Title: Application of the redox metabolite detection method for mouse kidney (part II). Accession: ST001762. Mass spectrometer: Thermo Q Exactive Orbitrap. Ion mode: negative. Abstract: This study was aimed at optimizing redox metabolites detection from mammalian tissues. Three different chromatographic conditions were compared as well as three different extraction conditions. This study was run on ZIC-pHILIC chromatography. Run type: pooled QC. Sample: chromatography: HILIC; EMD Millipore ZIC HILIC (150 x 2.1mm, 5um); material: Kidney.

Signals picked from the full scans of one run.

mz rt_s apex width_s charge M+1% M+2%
119.050 290 8.9e4 51 - - -
149.995 290 8.8e4 22 - - -
178.018 290 8.6e4 12 - - -
121.041 290 6.2e4 6 - - -
456.886 290 5.8e4 7 - - -
459.327 290 5.5e4 9 - - -
187.061 290 5.4e4 7 - - -
490.411 290 5.2e4 6 - - -
538.885 290 4.8e4 16 - - -
112.986 292 2.3e5 164 - - -
138.020 292 2.2e5 55 - - -
145.123 292 1.1e5 21 - - -
104.043 292 9.4e4 21 - - -
155.071 292 8.0e4 15 - - -
146.025 292 5.4e4 6 - - -
133.087 293 1.8e5 71 - - -
107.934 293 1.8e5 53 - - -
257.995 293 1.2e5 7 - - -
173.082 293 7.6e4 9 - - -
169.123 293 5.6e4 9 - - -
280.207 293 5.4e4 9 - - -
202.036 293 4.7e4 7 - - -
386.982 293 4.7e4 6 - - -
112.023 295 4.0e5 21 - - -
137.941 295 2.4e5 94 - - -
250.145 295 1.0e5 37 - - -
131.035 295 9.1e4 28 - - -
206.950 295 6.4e4 19 - - -
495.118 295 6.0e4 11 - - -
229.958 295 5.5e4 6 - - -
207.139 295 5.2e4 12 - - -
103.999 296 2.4e5 170 - - -
413.084 296 1.5e5 21 - - -
309.034 296 8.6e4 19 - - -
266.048 296 8.0e4 15 - - -
110.025 296 7.6e4 10 - - -
425.014 296 7.4e4 22 - - -
371.009 296 6.8e4 15 - - -
488.135 296 6.4e4 9 - - -
394.930 296 6.4e4 9 - - -
111.024 296 6.1e4 7 - - -
147.045 296 5.6e4 15 - - -
232.925 296 5.3e4 6 - - -
174.099 298 2.6e5 22 - - -
182.964 298 1.1e5 73 - - -
189.004 298 1.1e5 30 - - -
127.076 298 8.3e4 10 - - -
131.071 298 7.6e4 15 - - -
297.883 298 7.5e4 12 - - -
125.061 298 6.8e4 7 - - -
509.218 298 6.0e4 15 - - -
371.066 298 5.6e4 7 - - -
114.020 298 5.4e4 19 - - -
144.030 298 5.1e4 6 - - -
83.014 298 4.9e4 6 - - -
172.970 298 4.7e4 12 - - -
221.082 298 4.7e4 4 - - -
305.037 299 2.0e5 19 - - -
129.092 299 4.3e5 232 - - -
487.132 299 2.0e5 16 - - -
138.941 299 1.3e5 27 - - -
169.087 299 1.2e5 15 - - -
113.061 299 1.1e5 9 - - -
336.073 299 9.9e4 18 - - -
435.089 299 9.9e4 18 - - -
443.108 299 9.4e4 9 - - -
125.900 299 7.8e4 10 - - -
146.025 299 6.9e4 13 - - -
159.066 299 6.5e4 28 - - -
225.186 299 6.4e4 4 - - -
321.011 299 6.0e4 16 - - -
490.412 299 5.7e4 19 - - -
433.074 299 5.2e4 9 - - -
224.011 299 5.2e4 9 - - -
225.034 299 5.1e4 9 - - -
299.034 300 2.9e5 37 - - -
256.236 301 3.6e5 89 - - -
279.039 301 3.6e5 16 1 9 36
116.960 301 3.2e5 211 - - -
446.098 301 1.5e5 12 - - -
408.142 301 1.2e5 14 - - -
281.018 301 1.2e5 16 - - -
254.698 301 1.1e5 7 3 29 -
467.052 301 1.1e5 15 1 30 -
328.046 301 7.6e4 9 - - -
244.906 301 7.1e4 12 - - -
94.993 301 7.0e4 6 - - -
194.082 301 6.9e4 16 - - -
263.023 301 5.8e4 4 - - -
133.945 301 4.8e4 7 - - -
444.090 302 1.8e5 13 1 20 -
245.078 302 1.1e5 12 - - -
265.148 302 3.1e5 95 - - -
339.200 302 2.4e5 43 - - -
269.248 302 1.5e5 86 1 19 -
380.986 302 9.1e4 31 - - -
213.143 302 8.3e4 21 - - -
75.045 302 7.3e4 31 - - -
333.094 302 4.8e4 4 - - -
335.017 303 8.9e4 34 - - -
96.985 304 1.1e5 37 - - -
130.023 304 8.6e4 34 - - -
586.993 304 6.4e4 13 - - -
280.236 304 6.2e4 5 - - -
274.980 304 5.9e4 4 - - -
251.166 304 5.4e4 6 - - -
341.080 304 5.2e4 11 - - -
401.083 305 5.1e4 7 - - -
89.021 305 3.6e5 9 - - -
96.977 305 3.3e5 63 - - -
181.992 305 2.9e5 80 - - -
395.000 305 9.3e4 18 - - -
223.134 305 7.9e4 4 - - -
74.991 305 7.6e4 27 - - -
163.113 305 7.3e4 24 - - -
324.094 305 6.5e4 13 - - -
170.082 305 6.3e4 9 - - -
257.995 305 6.3e4 15 - - -
225.149 305 5.4e4 18 - - -
111.045 307 6.6e4 7 - - -
188.093 307 6.0e4 9 - - -
169.123 307 5.6e4 7 - - -
266.151 307 5.2e4 13 - - -
379.101 308 2.1e5 13 1 23 -
425.059 308 1.1e5 19 - - -
245.030 308 1.1e5 10 - - -
89.047 308 1.0e5 9 - - -
89.002 308 9.6e4 7 - - -
220.147 308 7.5e4 10 - - -
155.071 308 6.9e4 22 - - -
173.082 308 6.4e4 9 - - -
124.994 308 6.0e4 6 - - -
153.092 308 5.8e4 6 - - -
254.698 310 1.2e5 7 - - -
99.045 310 8.7e4 30 - - -
394.930 310 8.4e4 10 - - -
201.023 310 8.3e4 18 - - -
172.142 310 6.1e4 12 - - -
219.045 310 6.1e4 13 - - -
221.155 310 5.4e4 12 - - -
417.007 310 5.4e4 10 - - -
240.871 310 5.2e4 12 - - -
257.925 310 4.9e4 9 - - -
185.155 311 1.4e5 82 - - -
394.944 311 1.1e5 9 - - -
135.045 311 8.8e4 195 - - -
192.023 311 8.6e4 21 - - -
169.098 311 8.6e4 61 - - -
336.899 311 7.6e4 16 - - -
265.164 311 5.8e4 7 - - -
344.036 311 5.8e4 4 - - -
230.981 311 5.7e4 4 - - -
301.056 311 5.6e4 12 - - -
221.182 311 5.4e4 19 - - -
352.990 312 6.5e4 17 - - -
156.030 313 1.7e5 27 - - -
124.004 313 8.6e4 15 - - -
250.153 313 8.3e4 13 - - -
238.128 313 6.5e4 29 - - -
116.035 313 6.2e4 6 - - -
245.114 313 6.1e4 13 - - -
221.118 313 5.9e4 3 - - -
173.957 313 5.5e4 42 - - -
234.158 313 4.9e4 7 - - -
360.072 314 2.9e5 25 - - -
196.984 314 1.9e5 272 - - -
188.045 314 1.3e5 19 - - -
574.968 314 1.1e5 20 - - -
223.964 314 1.0e5 22 - - -
278.951 314 9.1e4 13 - - -
162.023 314 8.2e4 19 - - -
251.004 314 7.5e4 16 - - -
125.900 314 7.1e4 10 - - -
240.871 314 6.5e4 6 - - -
583.015 314 6.4e4 4 - - -
360.050 314 6.2e4 13 - - -
332.992 314 6.0e4 12 - - -
377.008 314 5.7e4 10 - - -
340.204 314 5.7e4 25 - - -
133.014 314 5.6e4 19 - - -
380.907 314 5.0e4 10 - - -
170.082 314 4.8e4 6 - - -
270.975 315 1.2e5 19 - - -
337.016 316 2.0e5 7 - - -
217.035 316 1.1e5 24 - - -
199.098 316 9.7e4 10 - - -
106.996 316 7.1e4 7 - - -
249.170 316 6.4e4 6 - - -
125.061 316 5.6e4 15 - - -
220.936 316 5.4e4 6 - - -
232.924 316 5.4e4 4 - - -
203.104 316 5.2e4 13 - - -
334.990 316 4.7e4 6 - - -
294.055 317 8.3e4 16 - - -
91.040 317 3.9e5 19 - - -
315.034 317 2.2e5 15 1 14 -
288.986 317 1.9e5 22 - - -
172.987 317 1.6e5 24 - - -
136.028 317 1.6e5 19 - - -
312.172 317 9.2e4 4 - - -
